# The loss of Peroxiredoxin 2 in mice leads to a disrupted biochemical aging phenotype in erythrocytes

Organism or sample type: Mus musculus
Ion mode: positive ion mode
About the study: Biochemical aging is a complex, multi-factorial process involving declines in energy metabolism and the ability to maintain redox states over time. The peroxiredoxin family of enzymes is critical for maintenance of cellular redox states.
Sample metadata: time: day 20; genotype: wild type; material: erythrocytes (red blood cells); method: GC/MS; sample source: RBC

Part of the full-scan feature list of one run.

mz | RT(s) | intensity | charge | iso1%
281.2 | 747 | 1.5e5 | - | -
191.2 | 747 | 7.6e4 | - | -
206.5 | 747 | 2.4e5 | - | -
190.8 | 747 | 8.5e4 | - | -
96.3 | 747 | 6.6e4 | - | -
221.3 | 748 | 1.2e5 | - | -
281.0 | 748 | 1.1e5 | - | -
341.0 | 749 | 6.6e4 | - | -
211.0 | 750 | 7.7e4 | - | -
315.2 | 750 | 7.1e4 | - | -
91.2 | 750 | 6.5e4 | - | -
204.0 | 750 | 2.2e5 | - | -
299.1 | 750 | 2.0e5 | 1 | 33
129.2 | 750 | 1.0e5 | - | -
387.2 | 750 | 9.8e4 | 1 | 36
146.1 | 750 | 6.7e4 | - | -
204.3 | 750 | 2.2e5 | - | -
217.2 | 750 | 1.7e5 | - | -
128.9 | 750 | 1.2e5 | - | -
205.2 | 750 | 1.1e5 | - | -
92.6 | 750 | 6.4e4 | - | -
357.3 | 750 | 6.3e4 | - | -
72.3 | 751 | 1.4e5 | - | -
203.5 | 751 | 8.0e4 | - | -
281.0 | 751 | 1.0e5 | - | -
96.1 | 752 | 9.0e4 | - | -
77.1 | 752 | 8.8e4 | - | -
148.1 | 754 | 9.5e4 | - | -
280.3 | 754 | 5.9e4 | - | -
203.6 | 754 | 2.2e5 | - | -
270.1 | 754 | 6.0e4 | - | -
109.1 | 754 | 7.5e4 | - | -
192.1 | 754 | 7.1e4 | - | -
345.2 | 754 | 6.5e4 | - | -
370.2 | 754 | 6.4e4 | - | -
103.0 | 754 | 6.0e4 | - | -
123.2 | 754 | 5.9e4 | - | -
191.1 | 754 | 1.7e5 | - | -
357.2 | 754 | 1.7e5 | - | -
281.2 | 754 | 1.4e5 | - | -
315.1 | 754 | 1.3e5 | - | -
83.1 | 754 | 1.2e5 | - | -
386.3 | 754 | 1.1e5 | - | -
132.3 | 754 | 9.7e4 | - | -
189.1 | 754 | 9.4e4 | - | -
316.2 | 754 | 8.7e4 | - | -
111.1 | 754 | 7.9e4 | - | -
54.1 | 754 | 7.8e4 | - | -
71.1 | 754 | 7.7e4 | - | -
193.1 | 754 | 7.6e4 | - | -
59.1 | 754 | 7.2e4 | - | -
243.1 | 754 | 7.1e4 | - | -
56.1 | 754 | 6.9e4 | - | -
341.1 | 754 | 6.8e4 | - | -
110.2 | 754 | 6.5e4 | - | -
85.2 | 754 | 6.1e4 | - | -
211.2 | 754 | 6.0e4 | - | -
72.3 | 755 | 2.8e5 | - | -
57.2 | 755 | 8.9e4 | - | -
135.1 | 755 | 7.4e4 | - | -
137.1 | 755 | 7.0e4 | - | -
216.4 | 755 | 6.6e4 | - | -
265.4 | 755 | 6.3e4 | - | -
315.4 | 755 | 6.1e4 | - | -
146.0 | 755 | 6.5e4 | - | -
55.1 | 755 | 2.0e5 | - | -
117.1 | 755 | 1.9e5 | - | -
93.1 | 755 | 1.9e5 | - | -
80.2 | 755 | 1.7e5 | - | -
91.2 | 755 | 1.6e5 | - | -
119.2 | 755 | 1.2e5 | - | -
81.1 | 755 | 1.2e5 | - | -
120.1 | 755 | 8.0e4 | - | -
149.1 | 755 | 7.6e4 | - | -
65.1 | 755 | 6.5e4 | - | -
107.1 | 755 | 6.4e4 | - | -
176.2 | 755 | 6.0e4 | - | -
67.1 | 756 | 2.4e5 | - | -
76.7 | 756 | 1.9e5 | - | -
133.2 | 756 | 1.8e5 | - | -
106.1 | 756 | 1.6e5 | - | -
78.2 | 756 | 1.5e5 | - | -
131.2 | 756 | 1.2e5 | - | -
66.1 | 756 | 1.0e5 | - | -
105.1 | 756 | 9.9e4 | - | -
94.1 | 756 | 7.6e4 | - | -
53.1 | 756 | 6.2e4 | - | -
150.2 | 756 | 5.9e4 | - | -
90.9 | 756 | 1.0e5 | - | -
69.1 | 756 | 1.0e5 | - | -
95.1 | 756 | 8.7e4 | - | -
203.8 | 756 | 7.5e4 | - | -
130.3 | 756 | 6.0e4 | - | -
116.1 | 756 | 6.7e4 | - | -
282.2 | 756 | 6.6e4 | - | -
57.0 | 756 | 6.4e4 | - | -
115.1 | 757 | 6.0e4 | - | -
258.2 | 757 | 9.9e4 | - | -
190.7 | 757 | 7.2e4 | - | -
205.9 | 757 | 6.5e4 | - | -
193.1 | 757 | 6.4e4 | - | -
95.1 | 758 | 8.3e4 | - | -
134.7 | 759 | 6.3e4 | - | -
56.2 | 759 | 1.1e5 | - | -
66.2 | 759 | 6.6e4 | - | -
59.1 | 759 | 6.0e4 | - | -
55.1 | 759 | 1.0e5 | - | -
117.1 | 760 | 6.8e4 | - | -
129.0 | 760 | 7.1e4 | - | -
206.5 | 760 | 1.9e5 | - | -
341.2 | 761 | 8.1e4 | - | -
221.2 | 761 | 6.7e4 | - | -
71.5 | 762 | 1.0e5 | - | -
133.0 | 762 | 1.2e5 | - | -
77.1 | 763 | 1.1e5 | - | -
72.2 | 763 | 1.0e5 | - | -
209.0 | 763 | 1.0e5 | - | -
315.2 | 763 | 7.3e4 | 1 | 17
280.7 | 763 | 7.3e4 | - | -
148.1 | 763 | 1.1e5 | - | -
282.3 | 763 | 7.6e4 | - | -
146.4 | 765 | 9.0e4 | - | -
221.1 | 765 | 6.5e4 | - | -
93.1 | 765 | 7.2e4 | - | -
96.1 | 765 | 6.7e4 | - | -
205.2 | 765 | 6.3e4 | - | -
191.0 | 765 | 1.2e5 | - | -
76.9 | 765 | 8.3e4 | - | -
341.2 | 765 | 7.3e4 | - | -
193.1 | 765 | 6.2e4 | - | -
133.0 | 766 | 1.0e5 | - | -
67.0 | 766 | 5.9e4 | - | -
131.1 | 768 | 6.3e4 | - | -
325.2 | 769 | 6.0e4 | - | -
283.1 | 770 | 7.9e4 | - | -
117.1 | 770 | 6.6e4 | - | -
282.1 | 770 | 6.2e4 | - | -
299.1 | 770 | 1.0e5 | - | -
191.2 | 771 | 1.0e5 | - | -
96.2 | 771 | 9.4e4 | - | -
206.4 | 771 | 1.4e5 | - | -
95.0 | 771 | 1.1e5 | - | -
204.3 | 771 | 1.0e5 | - | -
189.2 | 771 | 7.6e4 | - | -
205.3 | 771 | 6.3e4 | - | -
145.2 | 772 | 6.8e4 | - | -
209.2 | 772 | 1.4e5 | - | -
93.0 | 773 | 8.8e4 | - | -
134.8 | 773 | 8.5e4 | - | -
221.2 | 773 | 1.0e5 | - | -
355.1 | 773 | 6.1e4 | - | -
309.2 | 773 | 6.0e4 | - | -
97.2 | 774 | 6.1e4 | - | -
267.1 | 774 | 6.3e4 | - | -
117.0 | 774 | 6.1e4 | - | -
131.1 | 774 | 7.9e4 | - | -
280.7 | 774 | 9.3e4 | - | -
77.1 | 774 | 7.4e4 | - | -
146.6 | 776 | 1.4e5 | - | -
72.1 | 776 | 9.7e4 | - | -
193.2 | 776 | 6.4e4 | - | -
95.0 | 776 | 8.3e4 | - | -
282.1 | 776 | 7.8e4 | - | -
309.3 | 776 | 1.1e5 | - | -
132.8 | 776 | 1.0e5 | - | -
71.0 | 776 | 6.6e4 | - | -
280.8 | 777 | 1.5e5 | - | -
340.9 | 778 | 6.2e4 | - | -
282.3 | 778 | 9.0e4 | - | -
204.2 | 778 | 8.5e4 | - | -
341.2 | 778 | 8.7e4 | 1 | 36
190.8 | 778 | 7.5e4 | - | -
206.1 | 779 | 8.9e4 | - | -
95.9 | 779 | 9.3e4 | - | -
193.1 | 779 | 7.4e4 | - | -
281.1 | 781 | 2.1e5 | - | -
205.5 | 781 | 6.8e4 | - | -
95.2 | 781 | 6.8e4 | - | -
96.7 | 781 | 5.9e4 | - | -
74.2 | 782 | 1.5e5 | - | -
72.6 | 782 | 2.2e5 | - | -
331.3 | 784 | 2.1e5 | 1 | 13
119.2 | 784 | 2.0e5 | - | -
134.1 | 784 | 1.6e5 | - | -
90.0 | 784 | 1.5e5 | - | -
103.2 | 784 | 1.3e5 | - | -
280.9 | 784 | 1.2e5 | - | -
135.2 | 784 | 8.3e4 | - | -
85.2 | 784 | 7.5e4 | - | -
104.1 | 784 | 2.7e5 | - | -
89.4 | 784 | 2.5e5 | - | -
69.1 | 784 | 2.2e5 | - | -
78.0 | 784 | 1.5e5 | - | -
56.2 | 784 | 1.3e5 | - | -
117.0 | 784 | 1.2e5 | - | -
83.3 | 784 | 1.2e5 | - | -
65.1 | 784 | 1.0e5 | - | -
67.1 | 784 | 9.3e4 | - | -
70.2 | 784 | 9.0e4 | - | -
79.0 | 784 | 8.7e4 | - | -
58.3 | 784 | 8.4e4 | - | -
118.2 | 784 | 6.9e4 | - | -
72.1 | 784 | 6.1e4 | - | -
329.0 | 784 | 6.0e4 | - | -
131.0 | 784 | 6.0e4 | - | -
206.5 | 784 | 1.5e5 | - | -
282.2 | 785 | 8.4e4 | - | -
205.8 | 785 | 7.1e4 | - | -
372.2 | 785 | 1.3e5 | 1 | 37
267.2 | 785 | 7.3e4 | - | -
132.7 | 786 | 1.0e5 | - | -
96.1 | 786 | 1.0e5 | - | -
374.1 | 786 | 6.0e4 | - | -
221.0 | 786 | 7.3e4 | - | -
57.1 | 786 | 9.0e4 | - | -
149.2 | 787 | 1.8e5 | - | -
71.1 | 787 | 1.3e5 | - | -
167.0 | 787 | 6.1e4 | - | -
77.1 | 787 | 1.1e5 | - | -
133.0 | 789 | 1.1e5 | - | -
341.1 | 790 | 9.6e4 | - | -
117.1 | 790 | 8.3e4 | - | -
119.0 | 790 | 7.5e4 | - | -
79.1 | 790 | 1.0e5 | - | -
59.1 | 790 | 7.4e4 | - | -
95.1 | 791 | 7.6e4 | - | -
69.0 | 791 | 5.9e4 | - | -
55.1 | 792 | 7.5e4 | - | -
340.8 | 792 | 6.7e4 | - | -
283.2 | 792 | 6.2e4 | - | -
327.2 | 792 | 6.5e4 | - | -
191.1 | 793 | 1.4e5 | - | -
77.0 | 793 | 9.4e4 | - | -
312.3 | 793 | 6.1e4 | - | -
310.8 | 793 | 6.2e4 | - | -
206.4 | 794 | 1.9e5 | - | -
76.0 | 794 | 6.8e4 | - | -
117.1 | 794 | 6.3e4 | - | -
283.2 | 795 | 8.0e4 | - | -
311.4 | 795 | 1.3e5 | - | -
72.3 | 795 | 1.0e5 | - | -
205.3 | 795 | 9.1e4 | - | -
355.2 | 795 | 6.9e4 | - | -
220.6 | 795 | 6.2e4 | - | -
148.1 | 795 | 9.3e4 | - | -
355.1 | 795 | 6.0e4 | - | -
267.1 | 796 | 6.4e4 | - | -
145.1 | 796 | 6.2e4 | - | -
132.7 | 796 | 7.9e4 | - | -
133.2 | 796 | 9.6e4 | - | -
192.2 | 797 | 6.9e4 | - | -
206.1 | 797 | 1.3e5 | - | -
55.1 | 797 | 6.2e4 | - | -
129.1 | 797 | 6.2e4 | - | -
193.0 | 797 | 9.9e4 | - | -
95.1 | 797 | 6.5e4 | - | -
93.1 | 797 | 9.1e4 | - | -
149.1 | 797 | 7.3e4 | - | -
74.5 | 798 | 6.9e4 | - | -
125.1 | 798 | 5.9e4 | - | -
221.1 | 799 | 7.7e4 | - | -
311.3 | 799 | 9.9e4 | - | -
203.8 | 800 | 6.7e4 | - | -
97.1 | 800 | 6.5e4 | - | -
355.2 | 800 | 6.2e4 | - | -
283.2 | 800 | 7.5e4 | - | -
250.2 | 800 | 6.5e4 | - | -
146.5 | 801 | 1.2e5 | - | -
342.2 | 801 | 6.2e4 | - | -
341.1 | 802 | 1.4e5 | - | -
273.3 | 802 | 1.1e5 | - | -
355.1 | 802 | 8.1e4 | - | -
72.3 | 802 | 1.8e5 | - | -
209.1 | 802 | 1.3e5 | - | -
156.3 | 802 | 1.3e5 | - | -
282.2 | 802 | 1.2e5 | - | -
204.3 | 802 | 8.1e4 | - | -
548.3 | 802 | 6.6e4 | - | -
74.1 | 802 | 1.7e5 | - | -
130.9 | 802 | 6.8e4 | - | -
221.2 | 803 | 9.8e4 | - | -
77.1 | 803 | 6.8e4 | - | -
325.1 | 804 | 7.3e4 | - | -
206.0 | 805 | 9.0e4 | - | -
132.4 | 805 | 8.5e4 | - | -
299.1 | 805 | 1.2e5 | - | -
429.1 | 805 | 7.0e4 | - | -
163.2 | 805 | 5.9e4 | - | -
193.2 | 806 | 8.3e4 | - | -
149.1 | 806 | 7.0e4 | - | -
76.8 | 806 | 8.0e4 | - | -
96.1 | 808 | 1.1e5 | - | -
93.1 | 808 | 7.8e4 | - | -
313.2 | 808 | 7.0e4 | - | -
96.7 | 809 | 9.4e4 | - | -
415.5 | 809 | 5.9e4 | - | -
325.3 | 809 | 6.4e4 | - | -
265.2 | 809 | 6.0e4 | - | -
189.1 | 810 | 6.0e4 | - | -
95.1 | 810 | 6.0e4 | - | -
72.4 | 810 | 1.1e5 | - | -
205.0 | 810 | 6.7e4 | - | -
74.8 | 811 | 1.6e5 | - | -
281.2 | 811 | 2.1e5 | - | -
133.0 | 811 | 1.1e5 | - | -
267.1 | 811 | 8.8e4 | - | -
327.0 | 811 | 6.4e4 | - | -
149.1 | 812 | 6.1e4 | - | -
221.0 | 812 | 6.5e4 | - | -
282.1 | 812 | 1.1e5 | - | -
93.0 | 813 | 6.5e4 | - | -
340.8 | 813 | 5.9e4 | - | -
266.3 | 814 | 6.8e4 | - | -
299.1 | 814 | 1.1e5 | - | -
77.2 | 814 | 7.4e4 | - | -
429.2 | 814 | 6.0e4 | 1 | 43
267.1 | 815 | 8.1e4 | 1 | 21
221.1 | 816 | 1.3e5 | - | -
193.0 | 816 | 1.0e5 | - | -
72.2 | 816 | 8.0e4 | - | -
55.1 | 816 | 7.5e4 | - | -
129.0 | 816 | 6.2e4 | - | -
295.1 | 817 | 5.9e4 | - | -
203.4 | 817 | 8.2e4 | - | -
401.2 | 817 | 7.1e4 | - | -
67.0 | 817 | 6.9e4 | - | -
77.0 | 817 | 6.0e4 | - | -
343.0 | 818 | 7.3e4 | - | -
325.0 | 818 | 6.6e4 | - | -
117.1 | 818 | 6.8e4 | - | -
299.3 | 818 | 6.7e4 | - | -
148.1 | 818 | 8.2e4 | - | -
135.1 | 818 | 6.7e4 | - | -
96.2 | 819 | 1.5e5 | - | -
205.1 | 819 | 6.6e4 | - | -
192.1 | 819 | 6.4e4 | - | -
95.1 | 819 | 8.5e4 | - | -
220.8 | 819 | 6.5e4 | - | -
309.4 | 819 | 6.4e4 | - | -
280.8 | 820 | 1.3e5 | - | -
354.9 | 820 | 7.4e4 | - | -
133.1 | 820 | 1.5e5 | - | -
301.3 | 820 | 6.0e4 | - | -
327.0 | 821 | 6.0e4 | - | -
72.3 | 821 | 1.3e5 | - | -
149.0 | 821 | 6.4e4 | - | -
193.2 | 821 | 9.0e4 | - | -
315.3 | 821 | 6.5e4 | 1 | 30
59.1 | 821 | 6.3e4 | - | -
377.1 | 822 | 8.6e4 | - | -
76.9 | 822 | 8.4e4 | - | -
355.0 | 823 | 9.9e4 | 1 | 37
135.2 | 823 | 6.5e4 | - | -
341.8 | 823 | 7.6e4 | - | -
55.1 | 824 | 6.2e4 | - | -
309.3 | 824 | 7.5e4 | - | -
146.8 | 825 | 2.0e5 | - | -
326.4 | 825 | 6.4e4 | - | -
131.1 | 825 | 6.0e4 | - | -
135.1 | 825 | 7.4e4 | - | -
72.4 | 825 | 1.8e5 | - | -
342.1 | 825 | 9.3e4 | - | -
280.4 | 826 | 9.2e4 | - | -
146.3 | 826 | 7.9e4 | - | -
205.3 | 827 | 1.3e5 | - | -
415.1 | 827 | 5.9e4 | - | -
73.9 | 827 | 6.2e4 | - | -
192.2 | 828 | 7.1e4 | - | -
355.2 | 828 | 8.1e4 | - | -
69.0 | 828 | 6.0e4 | - | -
132.7 | 829 | 7.8e4 | - | -
191.3 | 829 | 1.1e5 | - | -
280.5 | 829 | 7.6e4 | - | -
190.6 | 830 | 1.1e5 | - | -
74.1 | 830 | 8.8e4 | - | -
206.4 | 830 | 1.9e5 | - | -
327.1 | 830 | 8.7e4 | - | -
132.4 | 831 | 7.6e4 | - | -
59.1 | 831 | 6.1e4 | - | -
131.2 | 831 | 7.4e4 | - | -
177.1 | 831 | 6.8e4 | - | -
280.2 | 831 | 6.5e4 | - | -
146.2 | 831 | 6.3e4 | - | -
267.1 | 832 | 9.1e4 | - | -
93.1 | 832 | 6.2e4 | - | -
115.3 | 832 | 6.2e4 | - | -
77.1 | 833 | 7.4e4 | - | -
265.2 | 833 | 6.5e4 | - | -
327.1 | 833 | 9.4e4 | 1 | 35
204.8 | 833 | 6.3e4 | - | -
95.1 | 834 | 6.0e4 | - | -
66.3 | 834 | 6.0e4 | - | -
176.9 | 834 | 6.7e4 | 1 | 19
220.6 | 834 | 7.4e4 | - | -
119.0 | 834 | 6.4e4 | - | -
326.5 | 834 | 8.8e4 | - | -
280.4 | 834 | 8.8e4 | - | -
131.1 | 834 | 6.8e4 | - | -
430.1 | 834 | 6.3e4 | - | -
103.1 | 834 | 5.9e4 | - | -
